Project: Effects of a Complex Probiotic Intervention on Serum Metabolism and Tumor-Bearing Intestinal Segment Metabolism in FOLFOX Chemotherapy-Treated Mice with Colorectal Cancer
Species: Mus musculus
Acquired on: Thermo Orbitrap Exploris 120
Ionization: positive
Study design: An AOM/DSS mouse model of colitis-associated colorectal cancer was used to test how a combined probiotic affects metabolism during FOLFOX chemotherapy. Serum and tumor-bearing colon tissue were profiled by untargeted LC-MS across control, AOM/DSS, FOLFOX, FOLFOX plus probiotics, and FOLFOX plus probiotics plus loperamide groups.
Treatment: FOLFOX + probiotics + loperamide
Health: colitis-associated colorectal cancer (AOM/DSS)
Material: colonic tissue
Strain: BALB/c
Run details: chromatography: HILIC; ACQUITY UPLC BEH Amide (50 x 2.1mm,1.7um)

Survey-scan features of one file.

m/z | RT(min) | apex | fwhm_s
104.071 | 3.21 | 6.5e5 | 7
124.024 | 3.21 | 3.7e5 | 13
464.091 | 3.21 | 3.5e5 | 3
90.091 | 3.21 | 2.9e5 | 8
174.149 | 3.21 | 2.4e5 | 3
177.125 | 3.21 | 2.2e5 | 6
85.076 | 3.21 | 2.2e5 | 13
118.086 | 3.22 | 2.3e6 | 12
83.060 | 3.22 | 2.1e6 | 12
165.051 | 3.22 | 1.8e6 | 14
109.076 | 3.22 | 1.7e6 | 6
241.155 | 3.22 | 1.4e6 | 13
140.002 | 3.22 | 8.5e5 | 14
230.186 | 3.22 | 7.7e5 | 5
181.028 | 3.22 | 7.6e5 | 13
245.161 | 3.22 | 6.5e5 | 4
88.112 | 3.22 | 4.1e5 | 11
216.868 | 3.22 | 3.9e5 | 12
516.314 | 3.22 | 2.6e5 | 3
200.176 | 3.22 | 2.2e5 | 12
216.123 | 3.23 | 6.5e5 | 3
225.207 | 3.23 | 3.9e5 | 14
142.035 | 3.23 | 2.5e5 | 14
266.055 | 3.23 | 2.3e5 | 3
160.901 | 3.25 | 2.8e6 | 14
145.108 | 3.25 | 2.2e6 | 8
171.149 | 3.25 | 9.2e5 | 14
97.076 | 3.25 | 7.7e5 | 8
144.982 | 3.25 | 7.1e5 | 8
320.163 | 3.25 | 5.9e5 | 4
274.274 | 3.25 | 4.3e5 | 13
162.899 | 3.25 | 3.9e5 | 14
167.048 | 3.25 | 2.5e5 | 13
100.076 | 3.25 | 2.3e5 | 9
297.130 | 3.25 | 2.3e5 | 6
151.061 | 3.25 | 2.2e5 | 15
102.128 | 3.25 | 2.2e5 | 12
147.076 | 3.26 | 2.4e6 | 3
90.054 | 3.26 | 2.0e6 | 3
160.108 | 3.26 | 6.6e5 | 4
99.092 | 3.26 | 5.3e5 | 14
215.139 | 3.26 | 5.1e5 | 7
120.107 | 3.26 | 5.0e5 | 14
315.177 | 3.26 | 4.6e5 | 3
292.175 | 3.26 | 4.5e5 | 3
120.106 | 3.26 | 4.4e5 | 15
222.988 | 3.26 | 3.7e5 | 3
146.980 | 3.26 | 3.4e5 | 8
74.071 | 3.26 | 3.3e5 | 9
152.070 | 3.26 | 3.3e5 | 8
182.081 | 3.26 | 2.8e5 | 14
282.839 | 3.26 | 2.6e5 | 5
136.062 | 3.26 | 2.3e5 | 7
111.055 | 3.26 | 2.3e5 | 8
198.124 | 3.26 | 2.1e5 | 9
128.071 | 3.27 | 1.8e6 | 3
288.203 | 3.27 | 1.5e6 | 3
72.081 | 3.27 | 1.2e6 | 9
276.167 | 3.27 | 1.0e6 | 3
213.123 | 3.27 | 9.8e5 | 3
89.107 | 3.27 | 9.4e5 | 8
317.193 | 3.27 | 7.8e5 | 4
182.092 | 3.27 | 7.0e5 | 3
310.176 | 3.27 | 5.8e5 | 5
258.145 | 3.27 | 3.7e5 | 2
312.192 | 3.27 | 3.1e5 | 3
255.145 | 3.27 | 3.0e5 | 12
114.055 | 3.27 | 3.0e5 | 8
165.066 | 3.27 | 2.9e5 | 6
178.107 | 3.27 | 2.9e5 | 3
229.155 | 3.27 | 2.9e5 | 10
326.207 | 3.27 | 2.8e5 | 3
314.171 | 3.27 | 2.6e5 | 3
383.229 | 3.27 | 2.6e5 | 3
163.050 | 3.27 | 2.4e5 | 6
123.941 | 3.27 | 2.3e5 | 4
162.112 | 3.28 | 2.0e6 | 7
232.165 | 3.28 | 1.8e6 | 3
188.128 | 3.28 | 8.9e5 | 3
78.956 | 3.28 | 8.6e5 | 6
156.077 | 3.28 | 5.5e5 | 3
86.096 | 3.28 | 5.4e5 | 8
157.083 | 3.28 | 4.7e5 | 3
203.150 | 3.28 | 4.6e5 | 3
357.225 | 3.28 | 4.3e5 | 3
86.060 | 3.28 | 2.7e5 | 4
262.128 | 3.28 | 2.6e5 | 3
258.110 | 3.28 | 2.5e5 | 2
177.087 | 3.28 | 2.3e5 | 3
279.976 | 3.29 | 2.6e6 | 3
144.927 | 3.29 | 1.9e6 | 4
116.082 | 3.29 | 1.1e6 | 4
203.139 | 3.29 | 9.3e5 | 3
144.048 | 3.29 | 7.7e5 | 3
122.071 | 3.29 | 5.9e5 | 3
99.055 | 3.29 | 3.0e5 | 3
345.947 | 3.30 | 2.7e6 | 3
256.014 | 3.30 | 2.7e6 | 3
361.979 | 3.30 | 2.2e6 | 3
403.989 | 3.30 | 2.1e6 | 3
427.950 | 3.30 | 1.3e6 | 3
174.011 | 3.30 | 1.0e6 | 3
443.982 | 3.30 | 7.6e5 | 3
332.136 | 3.30 | 7.0e5 | 4
239.983 | 3.30 | 6.9e5 | 3
296.918 | 3.30 | 6.2e5 | 9
254.148 | 3.30 | 5.2e5 | 3
120.966 | 3.30 | 3.7e5 | 8
266.923 | 3.30 | 3.2e5 | 5
210.956 | 3.32 | 2.9e6 | 5
438.916 | 3.32 | 2.6e6 | 7
622.951 | 3.32 | 2.5e6 | 3
380.027 | 3.32 | 2.2e6 | 3
458.945 | 3.32 | 2.2e6 | 3
520.920 | 3.32 | 2.1e6 | 5
462.030 | 3.32 | 1.9e6 | 3
726.936 | 3.32 | 1.8e6 | 3
376.942 | 3.32 | 1.7e6 | 5
504.888 | 3.32 | 1.5e6 | 7
542.927 | 3.32 | 1.3e6 | 3
586.891 | 3.32 | 1.3e6 | 3
624.930 | 3.32 | 1.2e6 | 3
144.985 | 3.32 | 1.1e6 | 5
460.924 | 3.32 | 1.1e6 | 5
146.019 | 3.32 | 1.1e6 | 5
202.969 | 3.32 | 1.1e6 | 6
808.939 | 3.32 | 1.1e6 | 3
564.909 | 3.32 | 9.9e5 | 3
668.895 | 3.32 | 9.8e5 | 3
728.915 | 3.32 | 9.6e5 | 3
786.956 | 3.32 | 9.6e5 | 3
602.923 | 3.32 | 9.2e5 | 3
730.895 | 3.32 | 8.5e5 | 3
660.964 | 3.32 | 8.0e5 | 3
648.891 | 3.32 | 7.6e5 | 5
482.906 | 3.32 | 7.6e5 | 5
520.945 | 3.32 | 7.3e5 | 5
308.933 | 3.32 | 7.3e5 | 5
810.918 | 3.32 | 6.8e5 | 4
448.978 | 3.32 | 6.6e5 | 3
626.911 | 3.32 | 6.6e5 | 5
294.939 | 3.32 | 5.9e5 | 6
732.874 | 3.32 | 5.6e5 | 3
544.906 | 3.32 | 5.3e5 | 6
228.022 | 3.32 | 5.0e5 | 2
242.962 | 3.32 | 4.9e5 | 6
390.937 | 3.32 | 4.8e5 | 5
692.859 | 3.32 | 4.7e5 | 5
566.889 | 3.32 | 4.5e5 | 7
522.925 | 3.32 | 4.4e5 | 6
708.914 | 3.32 | 4.3e5 | 5
684.926 | 3.32 | 4.2e5 | 3
90.977 | 3.32 | 4.1e5 | 5
710.891 | 3.32 | 3.7e5 | 3
734.851 | 3.32 | 3.3e5 | 7
670.873 | 3.32 | 3.3e5 | 6
106.971 | 3.32 | 3.0e5 | 5
790.917 | 3.32 | 2.9e5 | 4
287.070 | 3.33 | 2.9e6 | 3
528.014 | 3.33 | 2.8e6 | 2
540.948 | 3.33 | 2.7e6 | 3
644.933 | 3.33 | 2.5e6 | 3
610.017 | 3.33 | 2.5e6 | 2
516.987 | 3.33 | 2.4e6 | 3
155.056 | 3.33 | 2.3e6 | 3
679.014 | 3.33 | 2.1e6 | 3
578.961 | 3.33 | 2.0e6 | 3
551.975 | 3.33 | 1.9e6 | 3
177.038 | 3.33 | 1.5e6 | 3
518.966 | 3.33 | 1.4e6 | 3
784.978 | 3.33 | 1.4e6 | 3
390.994 | 3.33 | 1.4e6 | 3
704.953 | 3.33 | 1.3e6 | 3
472.997 | 3.33 | 1.2e6 | 3
529.993 | 3.33 | 1.2e6 | 3
254.983 | 3.33 | 1.2e6 | 3
646.912 | 3.33 | 1.1e6 | 3
633.979 | 3.33 | 1.1e6 | 2
192.014 | 3.33 | 1.1e6 | 2
366.975 | 3.33 | 1.0e6 | 4
447.990 | 3.33 | 9.5e5 | 3
706.932 | 3.33 | 8.5e5 | 3
270.978 | 3.33 | 7.0e5 | 5
693.999 | 3.33 | 6.7e5 | 2
788.935 | 3.33 | 4.4e5 | 3
172.030 | 3.33 | 4.3e5 | 3
135.003 | 3.33 | 4.1e5 | 5
575.937 | 3.33 | 4.1e5 | 4
172.979 | 3.33 | 3.3e5 | 4
280.026 | 3.33 | 3.2e5 | 3
404.001 | 3.34 | 3.0e6 | 3
328.035 | 3.34 | 2.8e6 | 3
387.969 | 3.34 | 2.5e6 | 3
317.081 | 3.34 | 1.6e6 | 3
469.972 | 3.34 | 1.6e6 | 3
435.056 | 3.34 | 1.6e6 | 3
369.085 | 3.34 | 1.2e6 | 3
410.039 | 3.34 | 1.1e6 | 3
449.969 | 3.34 | 1.0e6 | 4
509.965 | 3.34 | 7.3e5 | 3
365.987 | 3.34 | 6.0e5 | 3
339.062 | 3.34 | 5.7e5 | 3
531.973 | 3.34 | 5.6e5 | 3
325.184 | 3.34 | 5.6e5 | 3
471.952 | 3.34 | 5.4e5 | 4
198.022 | 3.34 | 5.2e5 | 3
613.976 | 3.34 | 5.1e5 | 3
137.045 | 3.34 | 4.3e5 | 4
511.970 | 3.34 | 4.2e5 | 5
615.956 | 3.34 | 3.1e5 | 3
581.039 | 3.34 | 2.6e5 | 3
286.025 | 3.34 | 2.4e5 | 3
246.032 | 3.35 | 1.8e6 | 3
268.014 | 3.35 | 7.0e5 | 3
493.934 | 3.35 | 6.8e5 | 6
427.963 | 3.35 | 6.5e5 | 4
129.957 | 3.35 | 5.5e5 | 5
533.951 | 3.35 | 5.1e5 | 3
595.953 | 3.35 | 4.4e5 | 5
130.958 | 3.35 | 3.3e5 | 5
573.970 | 3.35 | 3.0e5 | 4
617.933 | 3.35 | 3.0e5 | 3
272.957 | 3.35 | 2.6e5 | 4
318.900 | 3.36 | 1.8e6 | 6
116.082 | 3.36 | 1.7e6 | 3
351.996 | 3.36 | 1.0e6 | 5
269.994 | 3.36 | 8.7e5 | 3
378.921 | 3.36 | 3.6e5 | 7
479.943 | 3.36 | 2.7e5 | 7
422.885 | 3.37 | 3.2e6 | 9
380.875 | 3.37 | 2.9e6 | 5
402.882 | 3.37 | 2.1e6 | 5
400.903 | 3.37 | 1.6e6 | 9
570.847 | 3.37 | 1.5e6 | 5
309.986 | 3.37 | 1.1e6 | 7
375.957 | 3.37 | 9.7e5 | 5
484.886 | 3.37 | 8.3e5 | 9
652.849 | 3.37 | 7.8e5 | 5
528.850 | 3.37 | 7.5e5 | 5
486.840 | 3.37 | 7.3e5 | 5
614.811 | 3.37 | 5.9e5 | 5
630.868 | 3.37 | 5.7e5 | 5
698.795 | 3.37 | 5.7e5 | 4
329.007 | 3.37 | 5.4e5 | 9
481.923 | 3.37 | 5.0e5 | 3
822.793 | 3.37 | 4.8e5 | 4
506.867 | 3.37 | 4.8e5 | 8
391.989 | 3.37 | 4.6e5 | 7
544.881 | 3.37 | 4.3e5 | 7
689.904 | 3.37 | 3.7e5 | 5
882.814 | 3.37 | 3.3e5 | 4
344.984 | 3.37 | 3.1e5 | 7
798.832 | 3.37 | 3.0e5 | 5
411.010 | 3.37 | 2.9e5 | 9
426.988 | 3.37 | 2.8e5 | 5
424.864 | 3.38 | 2.0e6 | 5
446.846 | 3.38 | 2.0e6 | 5
486.865 | 3.38 | 1.8e6 | 5
266.098 | 3.38 | 1.7e6 | 3
654.830 | 3.38 | 1.3e6 | 5
548.865 | 3.38 | 1.1e6 | 5
526.883 | 3.38 | 1.1e6 | 5
464.882 | 3.38 | 1.0e6 | 5
462.878 | 3.38 | 1.0e6 | 5
118.061 | 3.38 | 9.4e5 | 9
716.830 | 3.38 | 8.3e5 | 5
462.902 | 3.38 | 8.1e5 | 5
546.886 | 3.38 | 8.0e5 | 6
592.829 | 3.38 | 7.9e5 | 5
800.811 | 3.38 | 7.3e5 | 4
125.021 | 3.38 | 7.0e5 | 3
281.207 | 3.38 | 6.4e5 | 3
738.811 | 3.38 | 6.4e5 | 5
530.828 | 3.38 | 6.2e5 | 4
568.868 | 3.38 | 4.8e5 | 5
650.871 | 3.38 | 4.4e5 | 7
590.850 | 3.38 | 4.3e5 | 6
714.851 | 3.38 | 3.8e5 | 4
760.793 | 3.38 | 3.8e5 | 4
358.893 | 3.38 | 3.6e5 | 5
674.833 | 3.38 | 3.4e5 | 5
568.842 | 3.38 | 3.3e5 | 4
583.942 | 3.38 | 2.4e5 | 5
794.875 | 3.38 | 2.4e5 | 6
632.848 | 3.39 | 1.3e6 | 5
676.811 | 3.39 | 8.1e5 | 5
524.904 | 3.39 | 6.0e5 | 6
884.793 | 3.39 | 5.8e5 | 5
356.856 | 3.39 | 5.5e5 | 5
906.776 | 3.39 | 5.1e5 | 4
1052.757 | 3.39 | 4.5e5 | 3
552.811 | 3.39 | 4.5e5 | 5
694.847 | 3.39 | 4.4e5 | 5
588.871 | 3.39 | 4.3e5 | 8
782.775 | 3.39 | 3.7e5 | 4
208.938 | 3.39 | 3.6e5 | 7
904.797 | 3.39 | 3.3e5 | 3
425.860 | 3.39 | 3.1e5 | 5
966.798 | 3.39 | 2.9e5 | 4
610.863 | 3.39 | 2.7e5 | 3
636.793 | 3.39 | 2.4e5 | 3
459.940 | 3.39 | 2.4e5 | 5
335.927 | 3.39 | 2.2e5 | 9
508.847 | 3.40 | 1.0e6 | 5
968.776 | 3.40 | 6.3e5 | 4
252.928 | 3.40 | 5.5e5 | 5
262.982 | 3.40 | 4.2e5 | 9
161.164 | 3.40 | 3.5e5 | 4
401.899 | 3.40 | 2.5e5 | 6
415.950 | 3.40 | 2.3e5 | 5
319.895 | 3.41 | 8.1e5 | 9
203.139 | 3.41 | 7.2e5 | 3
247.004 | 3.41 | 5.1e5 | 10
778.827 | 3.41 | 2.9e5 | 4
438.859 | 3.41 | 2.5e5 | 5
335.999 | 3.43 | 1.7e6 | 3
357.980 | 3.43 | 1.4e6 | 3
83.060 | 3.43 | 1.3e6 | 3
290.884 | 3.43 | 9.1e5 | 6
250.892 | 3.43 | 6.0e5 | 11
359.888 | 3.43 | 4.4e5 | 5
210.133 | 3.44 | 1.5e6 | 7
314.182 | 3.44 | 2.7e5 | 3
331.932 | 3.45 | 2.3e6 | 3
204.123 | 3.45 | 1.8e6 | 15
144.102 | 3.45 | 1.7e6 | 3
120.003 | 3.45 | 1.5e6 | 4
307.970 | 3.45 | 1.4e6 | 4
371.924 | 3.45 | 1.1e6 | 3
347.963 | 3.45 | 1.1e6 | 3
437.896 | 3.45 | 8.2e5 | 3
160.133 | 3.45 | 7.5e5 | 4
413.935 | 3.45 | 5.4e5 | 3
246.156 | 3.45 | 4.4e5 | 9
159.996 | 3.45 | 4.3e5 | 3
274.187 | 3.45 | 4.2e5 | 4
193.121 | 3.45 | 4.2e5 | 5
362.974 | 3.45 | 3.9e5 | 3
428.946 | 3.45 | 3.8e5 | 3
267.107 | 3.45 | 3.6e5 | 7
499.896 | 3.45 | 2.8e5 | 3
144.048 | 3.45 | 2.5e5 | 7
477.914 | 3.45 | 2.3e5 | 2
583.879 | 3.45 | 2.3e5 | 3
265.960 | 3.46 | 1.5e6 | 3
116.082 | 3.46 | 1.4e6 | 7
288.203 | 3.46 | 5.7e5 | 4
202.006 | 3.46 | 5.6e5 | 3
389.974 | 3.46 | 3.7e5 | 3
241.999 | 3.46 | 3.4e5 | 4
350.937 | 3.46 | 3.0e5 | 4
225.968 | 3.46 | 2.8e5 | 4
322.981 | 3.46 | 2.8e5 | 3
365.128 | 3.46 | 2.8e5 | 3
186.149 | 3.46 | 2.7e5 | 3
365.105 | 3.46 | 2.3e5 | 3
310.945 | 3.46 | 2.2e5 | 3
303.203 | 3.46 | 2.1e5 | 11
188.176 | 3.47 | 2.5e6 | 34
126.102 | 3.47 | 2.2e6 | 9
332.193 | 3.47 | 1.7e6 | 3
130.097 | 3.47 | 1.6e6 | 14
133.074 | 3.47 | 1.0e6 | 7
230.124 | 3.47 | 9.2e5 | 9
76.039 | 3.47 | 9.2e5 | 5
85.132 | 3.47 | 7.5e5 | 9
192.133 | 3.47 | 7.3e5 | 9
160.097 | 3.47 | 5.9e5 | 13
207.035 | 3.47 | 3.2e5 | 3
246.119 | 3.47 | 3.1e5 | 3
163.071 | 3.47 | 2.7e5 | 3
239.150 | 3.47 | 2.5e5 | 18
192.141 | 3.47 | 2.2e5 | 5
190.144 | 3.48 | 2.2e6 | 4
99.055 | 3.48 | 2.0e6 | 4
464.262 | 3.48 | 1.1e6 | 3
102.066 | 3.48 | 9.4e5 | 6
125.082 | 3.48 | 6.9e5 | 7
70.065 | 3.48 | 5.3e5 | 14
74.060 | 3.48 | 4.7e5 | 13
137.071 | 3.48 | 2.8e5 | 11
131.081 | 3.48 | 2.7e5 | 5
104.066 | 3.48 | 2.6e5 | 3
74.071 | 3.48 | 2.5e5 | 13
246.108 | 3.49 | 1.7e6 | 4
166.053 | 3.49 | 1.5e6 | 4
212.975 | 3.49 | 9.6e5 | 3
190.993 | 3.49 | 8.7e5 | 3
367.143 | 3.49 | 7.9e5 | 4
156.149 | 3.49 | 4.6e5 | 33
252.967 | 3.49 | 4.1e5 | 3
318.939 | 3.49 | 3.7e5 | 3
474.328 | 3.49 | 3.1e5 | 4
468.245 | 3.49 | 3.1e5 | 5
184.920 | 3.49 | 2.8e5 | 5
75.055 | 3.49 | 2.7e5 | 6
283.101 | 3.49 | 2.7e5 | 3
210.017 | 3.49 | 2.6e5 | 3
253.924 | 3.49 | 2.5e5 | 9
127.123 | 3.49 | 2.4e5 | 16
